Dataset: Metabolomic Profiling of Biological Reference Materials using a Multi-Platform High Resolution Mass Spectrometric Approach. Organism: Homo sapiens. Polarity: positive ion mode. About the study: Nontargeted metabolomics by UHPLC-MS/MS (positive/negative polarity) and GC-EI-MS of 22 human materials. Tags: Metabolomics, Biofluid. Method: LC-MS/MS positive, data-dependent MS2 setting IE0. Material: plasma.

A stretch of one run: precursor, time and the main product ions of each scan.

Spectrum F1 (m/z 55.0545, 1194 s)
MZ: 55.055; 53.039; 53.003; 51.023
Abundance: 100; 34; 17; 1

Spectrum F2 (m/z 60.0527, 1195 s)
MZ: 60.081; 60.053; 60.045
Abundance: 28; 20; 100

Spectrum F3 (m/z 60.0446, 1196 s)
MZ: 60.081; 60.053; 60.045
Abundance: 23; 19; 100

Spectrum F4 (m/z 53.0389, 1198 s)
MZ: 53.039; 51.023; 50.015
Abundance: 100; 8; 2
